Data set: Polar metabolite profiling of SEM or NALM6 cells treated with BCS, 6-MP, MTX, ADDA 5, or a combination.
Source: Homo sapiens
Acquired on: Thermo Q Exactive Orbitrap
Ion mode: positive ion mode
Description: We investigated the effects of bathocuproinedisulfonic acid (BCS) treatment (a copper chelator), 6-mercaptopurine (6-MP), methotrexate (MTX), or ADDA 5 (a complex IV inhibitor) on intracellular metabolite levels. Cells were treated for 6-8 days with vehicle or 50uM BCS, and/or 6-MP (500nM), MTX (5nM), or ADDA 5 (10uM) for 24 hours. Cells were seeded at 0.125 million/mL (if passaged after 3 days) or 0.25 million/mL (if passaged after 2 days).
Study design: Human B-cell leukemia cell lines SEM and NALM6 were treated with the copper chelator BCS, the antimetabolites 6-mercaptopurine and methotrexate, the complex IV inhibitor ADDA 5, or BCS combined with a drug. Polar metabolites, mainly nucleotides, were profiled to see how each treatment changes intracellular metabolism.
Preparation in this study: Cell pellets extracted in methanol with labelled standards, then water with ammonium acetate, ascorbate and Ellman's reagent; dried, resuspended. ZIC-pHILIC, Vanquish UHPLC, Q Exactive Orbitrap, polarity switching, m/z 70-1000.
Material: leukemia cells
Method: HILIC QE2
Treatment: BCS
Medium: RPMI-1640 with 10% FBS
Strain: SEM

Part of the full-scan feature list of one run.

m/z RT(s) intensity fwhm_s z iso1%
782.568 108 1.5e7 6 - -
768.552 108 5.9e6 7 1 50
794.604 108 5.2e6 6 1 57
834.599 108 5.1e6 6 1 51
796.619 108 5.0e6 6 1 52
832.584 108 4.9e6 7 1 53
806.568 108 4.5e6 6 1 54
103.087 108 4.1e6 19 1 4
112.087 108 4.0e6 31 - -
836.613 108 3.9e6 6 1 54
785.587 108 3.2e6 6 - -
830.568 108 3.0e6 6 1 50
766.572 108 2.6e6 6 1 47
856.583 108 2.6e6 6 1 51
780.552 108 2.6e6 6 - -
766.536 108 2.4e6 7 1 59
769.592 108 2.3e6 6 1 50
854.568 108 2.1e6 6 1 56
858.598 108 2.0e6 7 1 65
813.617 108 1.9e6 6 - -
774.598 108 1.9e6 6 - -
792.588 108 1.8e6 6 1 60
753.560 108 1.8e6 7 - -
122.071 109 6.8e6 9 - -
137.082 109 4.5e6 18 - -
125.082 111 3.4e6 48 - -
85.076 114 3.4e7 21 - -
376.259 114 1.1e7 10 1 23
393.285 114 8.9e6 16 1 22
442.037 114 2.9e6 9 - -
474.009 114 2.5e6 9 1 17
730.537 114 2.3e6 19 1 49
115.050 114 1.8e6 22 - -
756.552 114 1.7e6 18 - -
122.071 115 7.0e6 7 1 10
124.087 117 2.3e8 12 - -
100.063 117 1.9e6 13 - -
101.071 118 1.3e7 19 - -
83.060 118 7.0e6 25 - -
167.093 118 4.8e6 40 - -
311.185 118 3.6e6 13 1 20
85.040 118 2.5e6 21 - -
111.067 118 2.5e6 9 - -
112.051 118 1.8e6 15 - -
81.045 122 6.5e6 21 - -
123.079 122 4.9e6 22 - -
99.075 122 2.2e6 22 - -
760.583 124 2.8e7 13 1 49
732.553 124 1.6e7 22 1 46
703.573 124 9.4e6 21 1 44
758.567 124 9.0e6 10 1 48
788.614 124 8.7e6 13 1 46
787.602 124 7.7e6 13 - -
784.582 124 6.2e6 19 - -
783.571 124 6.2e6 19 - -
149.060 124 5.7e6 16 1 9
768.588 124 3.9e6 19 - -
718.573 124 2.9e6 19 - -
812.611 124 2.8e6 10 - -
706.537 124 2.7e6 10 1 45
524.371 124 2.7e6 10 1 32
746.605 124 2.5e6 10 1 54
184.073 124 2.3e6 13 - -
264.078 124 2.1e6 9 1 17
228.196 124 1.7e6 25 1 15
772.583 124 1.7e6 19 1 40
160.043 125 8.2e6 10 1 6
335.106 125 6.1e6 10 1 16
176.071 125 5.3e6 10 1 8
746.568 125 2.6e6 15 1 53
496.340 125 2.1e6 13 1 29
752.556 125 1.8e6 25 1 50
85.076 128 3.3e7 25 - -
124.087 130 2.1e8 13 - -
110.071 130 3.7e6 28 - -
101.035 130 1.8e6 24 - -
226.180 131 1.5e7 12 1 13
244.190 131 4.7e6 12 1 12
198.185 131 1.7e6 10 1 11
459.067 133 3.1e6 13 1 23
348.064 134 8.2e6 12 1 15
212.165 137 2.3e6 9 1 14
222.032 140 1.9e6 6 - -
238.082 142 1.4e7 6 1 11
167.082 142 1.0e7 7 - -
239.149 142 5.4e6 7 - -
325.103 142 3.2e6 7 1 18
460.082 142 2.4e6 7 1 24
432.085 142 2.1e6 6 1 20
137.071 143 1.4e7 7 1 7
192.160 143 7.7e6 7 1 7
336.064 143 5.2e6 6 1 14
239.066 145 2.3e8 6 1 11
195.077 145 2.3e7 6 1 10
123.079 145 3.8e6 6 - -
177.066 145 3.5e6 6 - -
87.092 145 2.6e6 9 - -
128.118 145 2.6e6 7 - -
195.123 148 5.0e6 9 1 7
137.082 148 4.0e6 16 - -
